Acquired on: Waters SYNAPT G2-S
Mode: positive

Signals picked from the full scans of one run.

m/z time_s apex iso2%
429.088 854 7.0e2 -
341.017 855 1.4e3 -
542.565 855 5.8e2 -
282.051 856 5.5e2 -
326.965 858 6.6e2 -
356.069 859 6.6e2 -
266.998 859 6.3e2 -
613.175 859 5.7e2 -
357.067 859 4.8e2 -
342.015 859 4.8e2 -
820.734 859 4.8e2 -
415.036 860 1.2e3 -
820.741 860 5.4e2 -
612.187 861 1.1e3 -
794.718 862 4.8e2 -
822.752 863 5.6e2 -
503.105 863 5.3e2 -
570.594 864 1.3e3 -
279.092 864 5.9e2 -
538.157 865 5.5e2 -
808.740 866 5.4e2 65
843.682 868 4.7e2 -
417.034 868 4.5e2 -
834.757 869 4.5e2 -
796.736 870 6.7e2 -
848.765 870 5.3e2 -
523.599 870 5.2e2 -
836.765 870 4.9e2 -
810.751 873 5.1e2 -
241.272 875 5.6e2 -
552.631 876 7.6e2 -
824.768 878 4.5e2 -
522.596 879 1.2e3 -
538.162 885 6.3e2 -
552.634 887 8.9e2 -
780.147 889 5.6e2 -
528.512 889 4.8e2 -
689.198 894 5.1e2 -
530.528 894 4.9e2 -
780.152 898 4.7e2 -
570.600 909 4.5e2 -
401.215 910 5.3e2 -
799.245 918 4.9e2 -
779.148 919 7.5e2 -
836.243 927 1.1e3 -
763.217 927 6.2e2 -
689.192 927 4.8e2 -
762.223 930 1.3e3 -
266.999 930 5.0e2 -
194.153 931 6.0e2 -
779.148 932 7.3e2 -
837.232 942 4.4e2 -
530.522 946 5.6e2 -
837.235 947 6.6e2 -
423.197 950 7.8e2 -
762.206 951 7.8e2 -
212.237 954 6.0e2 -
281.089 955 5.7e2 -
488.507 958 4.8e2 -
688.186 961 5.4e2 -
297.142 962 4.5e2 -
355.070 963 1.5e3 -
836.236 971 1.2e3 -
503.105 971 6.1e2 -
707.123 972 5.3e2 -
422.470 974 4.7e2 -
460.477 977 5.5e2 -
780.147 980 9.3e2 -
614.184 981 5.2e2 -
799.250 982 7.1e2 -
169.133 984 6.1e2 -
258.278 984 5.1e2 -
530.526 984 4.9e2 -
230.248 985 8.5e2 -
779.147 986 1.2e3 -
688.199 987 1.2e3 -
357.066 987 5.0e2 -
782.148 987 4.8e2 -
538.161 990 9.1e2 -
709.125 991 4.4e2 -
836.227 992 8.5e2 -
708.123 994 4.6e2 -
689.195 996 6.1e2 -
570.595 996 5.7e2 -
837.236 998 5.5e2 -
209.154 999 6.1e2 -
781.146 1003 1.0e3 -
182.190 1004 5.1e2 -
402.408 1005 5.7e2 -
130.159 1007 9.8e2 -
124.087 1008 6.3e2 -
356.066 1009 4.8e2 -
355.069 1010 1.8e3 -
614.171 1011 5.4e2 -
537.164 1013 1.4e3 -
528.512 1013 4.8e2 -
613.180 1014 1.8e3 -
836.235 1014 1.1e3 25
632.109 1015 5.8e2 -
538.165 1016 6.1e2 -
356.070 1018 6.0e2 -
530.528 1018 4.8e2 -
835.237 1021 1.9e3 -
570.596 1024 5.3e2 -
522.595 1024 5.1e2 -
631.111 1025 9.4e2 -
614.178 1026 7.7e2 -
708.128 1028 7.1e2 -
782.146 1028 5.1e2 -
226.180 1030 5.6e2 -
389.094 1031 5.3e2 -
415.038 1034 5.8e2 -
312.363 1037 4.8e2 -
401.217 1038 5.3e2 -
783.146 1039 4.6e2 -
124.088 1040 5.3e2 -
782.146 1044 6.6e2 -
389.396 1047 5.3e2 -
269.303 1048 6.8e2 -
802.251 1051 4.8e2 -
799.247 1055 2.0e3 -
802.242 1059 6.5e2 -
415.038 1062 5.7e2 -
801.246 1066 1.3e3 -
389.397 1066 5.6e2 -
800.247 1070 1.7e3 -
114.893 1070 6.2e2 -
613.181 1074 1.1e3 -
178.873 1074 7.8e2 -
516.540 1075 6.5e2 -
633.111 1076 9.1e2 -
762.226 1078 5.8e2 -
688.192 1078 5.5e2 -
780.150 1080 1.8e3 -
706.132 1086 2.0e3 -
160.901 1086 1.0e3 -
708.129 1086 8.3e2 -
139.915 1087 6.2e2 -
503.108 1087 5.0e2 -
402.408 1088 6.6e2 -
631.112 1090 1.5e3 -
802.247 1090 7.5e2 -
143.029 1092 5.7e2 -
460.479 1092 5.4e2 -
779.150 1093 2.5e3 -
782.148 1093 8.9e2 -
707.129 1096 1.7e3 -
117.102 1096 4.6e2 -
133.064 1096 4.5e2 -
112.896 1100 1.1e3 -
709.128 1102 5.3e2 -
530.530 1103 4.6e2 -
780.151 1105 1.8e3 -
836.238 1105 6.9e2 -
439.172 1106 1.0e3 -
781.149 1112 1.6e3 -
783.147 1113 5.3e2 -
136.940 1113 5.2e2 -
632.114 1114 6.9e2 -
762.211 1117 5.6e2 -
782.148 1118 7.1e2 -
143.037 1122 5.6e2 -
160.903 1124 6.2e2 -
294.928 1125 4.5e2 -
782.154 1137 6.9e2 -
242.985 1142 5.6e2 -
338.969 1143 6.3e2 -
142.035 1144 1.9e3 -
225.009 1144 5.4e2 -
144.032 1144 5.2e2 -
241.987 1145 6.6e2 -
836.244 1152 5.0e2 -
707.129 1154 1.1e3 -
278.953 1154 4.5e2 -
241.990 1155 6.3e2 -
528.513 1156 5.5e2 -
762.219 1158 8.0e2 -
143.031 1161 1.4e3 -
802.249 1163 5.3e2 -
194.154 1163 5.2e2 -
125.025 1164 6.4e2 -
102.968 1165 6.5e2 -
570.597 1167 5.1e2 -
241.988 1168 8.5e2 -
242.985 1168 5.7e2 -
836.237 1169 7.8e2 -
401.217 1170 4.5e2 -
835.231 1171 8.8e2 -
781.143 1174 9.0e2 -
158.012 1176 1.8e3 -
366.410 1176 5.0e2 -
460.478 1177 6.1e2 -
257.967 1179 6.3e2 -
762.225 1180 5.7e2 -
389.396 1180 5.6e2 -
140.002 1181 2.4e3 -
159.008 1184 1.4e3 -
126.022 1184 5.3e2 -
708.128 1185 5.6e2 -
398.975 1186 5.3e2 -
